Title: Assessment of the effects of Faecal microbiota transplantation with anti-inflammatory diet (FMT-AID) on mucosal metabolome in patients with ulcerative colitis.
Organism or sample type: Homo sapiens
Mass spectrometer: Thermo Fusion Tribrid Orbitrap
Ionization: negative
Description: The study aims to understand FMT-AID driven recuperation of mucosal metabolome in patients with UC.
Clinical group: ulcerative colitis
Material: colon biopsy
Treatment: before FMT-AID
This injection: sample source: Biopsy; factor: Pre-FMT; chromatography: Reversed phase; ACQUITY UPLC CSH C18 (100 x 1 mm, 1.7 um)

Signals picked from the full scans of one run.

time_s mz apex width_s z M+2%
19 439.8885 9.7e3 21 - -
19 200.8808 9.5e3 18 - -
19 482.8116 6.9e3 16 - -
19 327.8594 6.5e3 23 - -
19 218.9635 6.3e3 14 - -
19 211.9082 6.2e3 14 - -
21 114.9339 8.9e4 23 - -
21 241.8826 6.2e4 23 - -
21 291.8651 2.6e4 19 - -
21 359.8710 1.7e4 23 - -
21 377.8440 1.5e4 16 - -
21 143.9353 1.3e4 16 - -
21 390.8745 1.2e4 23 - -
21 262.8513 1.2e4 14 - -
21 142.9289 1.2e4 18 - -
21 337.8887 1.1e4 23 - -
21 492.8057 1.0e4 12 - -
21 357.8731 1.0e4 12 - -
21 174.8871 7.8e3 14 - -
21 256.8465 7.4e3 11 - -
21 182.9000 7.3e3 18 - -
21 117.9189 6.9e3 14 - -
21 150.9344 6.9e3 19 - -
21 201.9061 6.7e3 14 - -
21 106.0225 6.4e3 7 - -
21 406.8131 6.3e3 11 - -
23 146.9232 9.3e4 9 - -
23 352.8538 8.3e4 19 - -
23 261.8511 6.4e4 19 - -
23 353.8962 5.1e4 25 - -
23 309.8565 4.7e4 19 - -
23 307.8907 4.2e4 21 - -
23 328.9038 2.7e4 21 - -
23 375.8781 2.2e4 21 - -
23 403.8788 1.5e4 19 - -
23 209.9354 1.2e4 23 - -
23 278.8534 1.2e4 14 - -
23 443.8656 1.1e4 18 - -
23 324.8589 1.1e4 19 - -
23 117.9357 9.7e3 19 - -
23 297.9008 9.4e3 21 - -
23 241.8921 9.3e3 16 - -
23 216.8537 8.6e3 16 - -
23 286.9123 8.0e3 16 - -
23 301.9183 7.2e3 21 - -
23 392.8696 7.2e3 14 - -
23 427.8588 6.9e3 18 - -
23 458.8618 6.8e3 18 - -
23 379.8394 6.0e3 12 - -
24 303.9137 9.0e4 21 - -
24 99.9256 5.4e4 21 - -
24 118.9267 5.0e4 23 - -
24 371.9011 4.3e4 23 - -
24 356.8307 3.8e4 18 - -
24 420.8413 2.8e4 18 - -
24 424.8182 2.6e4 18 - -
24 311.8335 2.3e4 18 - -
24 329.8386 1.7e4 19 - -
24 433.8715 1.4e4 19 - -
24 350.8585 1.1e4 18 - -
24 488.8288 1.1e4 16 - -
24 224.9214 7.3e3 23 - -
24 183.9132 7.2e3 12 - -
24 259.8561 6.8e3 14 - -
24 185.9161 6.8e3 9 - -
24 354.8355 6.5e3 9 - -
26 134.8945 4.7e4 18 - -
26 91.0021 4.3e4 21 - -
26 91.0051 4.2e4 30 - -
26 160.9354 4.2e4 16 - -
26 101.9336 2.8e4 16 - -
26 145.9235 2.6e4 18 - -
26 369.8610 2.1e4 21 - -
26 136.8916 1.6e4 14 - -
26 116.9309 1.5e4 19 - -
26 113.9261 1.4e4 18 - -
26 159.9390 1.4e4 11 - -
26 89.0259 1.1e4 30 - -
26 267.8481 9.6e3 23 - -
26 314.8741 7.7e3 19 - -
26 235.9333 7.5e3 7 - -
26 241.9000 7.3e3 19 - -
28 225.8973 1.2e5 16 - -
28 365.8839 5.4e4 25 - -
28 246.8866 4.5e4 21 - -
28 229.8743 3.9e4 23 - -
28 227.8944 3.9e4 14 - -
28 215.8685 3.3e4 21 - -
28 291.8838 2.6e4 23 - -
28 277.8769 2.0e4 16 - -
28 98.9390 1.0e4 18 - -
30 304.9141 7.1e4 11 - -
30 197.9024 6.7e4 11 - -
30 132.9810 6.3e4 5 - -
30 91.0054 3.2e4 34 - -
30 264.9270 3.2e4 9 - -
30 135.9019 2.9e4 9 - -
30 199.8995 1.9e4 7 - -
30 176.9520 9.6e3 27 - -
31 114.9886 5.3e4 9 - -
31 91.0057 2.2e4 9 - -
33 173.0067 9.8e4 9 - -
33 258.9176 6.1e4 5 - -
35 112.9982 8.9e4 5 - -
35 112.9872 6.3e4 7 - -
35 158.9701 3.2e4 7 - -
37 298.8805 9.1e4 5 - -
37 157.0118 6.6e4 7 - -
37 145.0981 6.0e4 7 - -
40 255.0722 1.1e5 7 - -
42 275.0551 1.2e5 9 - -
42 131.0349 1.0e5 11 - -
44 384.0372 1.2e5 7 - -
44 272.0653 9.9e4 7 - -
44 312.0256 9.3e4 9 - -
44 85.0293 8.8e4 16 - -
44 204.9425 8.5e4 7 - -
44 171.0411 7.7e4 5 - -
44 308.0643 7.3e4 11 - -
44 159.0105 7.1e4 12 - -
44 255.0087 6.5e4 9 - -
44 161.9355 5.7e4 7 - -
46 115.0207 1.2e5 7 - -
46 247.0573 1.1e5 7 - -
46 233.0780 1.0e5 9 - -
46 266.0883 9.6e4 11 - -
46 161.0262 8.2e4 7 - -
46 99.0086 7.0e4 19 - -
47 220.9430 1.1e5 16 - -
47 96.9867 1.0e5 26 - -
47 551.1470 9.2e4 7 - -
47 533.1362 7.8e4 7 - -
47 337.0594 6.4e4 12 - -
47 364.9853 6.1e4 9 - -
47 301.0445 5.5e4 7 - -
47 314.9933 4.9e4 14 - -
47 290.0996 4.9e4 7 - -
47 98.9838 4.6e4 23 - -
49 209.0667 9.9e4 14 - -
49 258.0387 9.5e4 14 - -
49 398.8863 9.2e4 12 - -
49 96.9797 6.8e4 7 - -
49 367.0691 6.0e4 7 - -
49 347.0753 3.3e4 7 - -
51 353.0899 1.2e5 7 - -
51 202.9962 1.1e5 7 - -
51 365.0491 9.5e4 9 - -
51 289.0700 9.3e4 7 - -
51 523.0580 8.1e4 5 - -
51 197.0393 7.7e4 7 - -
51 351.0698 4.5e4 11 - -
51 103.0035 3.6e4 12 - -
51 223.0461 3.4e4 7 - -
51 391.0280 3.2e4 11 - -
51 409.0753 2.6e4 9 - -
51 152.0022 1.9e4 35 - -
53 401.0575 1.2e5 11 - -
53 409.0442 1.1e5 7 - -
53 241.0121 1.1e5 17 - -
53 419.0681 1.1e5 9 - -
53 96.9713 9.3e4 14 - -
53 344.0756 8.3e4 16 - -
53 383.0470 7.3e4 7 - -
53 161.0626 6.9e4 11 - -
53 194.9518 6.6e4 11 - -
53 797.0936 6.4e4 7 - -
53 132.9234 5.9e4 11 - -
53 585.1445 5.2e4 7 - -
53 245.0070 3.9e4 9 - -
53 443.8121 3.3e4 11 - -
53 167.8367 3.3e4 12 - -
53 259.0305 3.2e4 21 - -
53 390.0809 3.0e4 18 - -
53 500.1262 2.9e4 11 - -
53 426.0576 2.8e4 7 - -
53 122.9756 2.0e4 7 - -
53 321.0230 1.6e4 12 - -
54 132.9001 1.2e5 12 - -
54 162.9566 1.1e5 12 - -
54 98.9737 1.1e5 23 - -
54 504.0529 9.3e4 11 - -
54 338.9890 8.8e4 23 - -
54 294.9278 8.5e4 11 - -
54 469.0603 7.3e4 11 - -
54 451.0498 6.4e4 14 - -
54 386.9739 5.7e4 11 - -
54 552.9536 5.4e4 9 - -
54 371.0151 5.3e4 19 - -
54 200.0047 5.0e4 32 - -
54 178.9402 5.0e4 12 - -
54 568.1291 4.7e4 12 - -
54 280.9836 4.3e4 26 - -
54 488.8776 4.2e4 9 - -
54 296.9824 3.6e4 12 - -
54 374.9056 3.6e4 9 - -
54 330.8707 3.6e4 11 - -
54 484.9872 3.5e4 11 - -
54 136.8928 3.5e4 32 - -
54 541.7893 3.4e4 9 - -
54 253.0503 3.4e4 16 - -
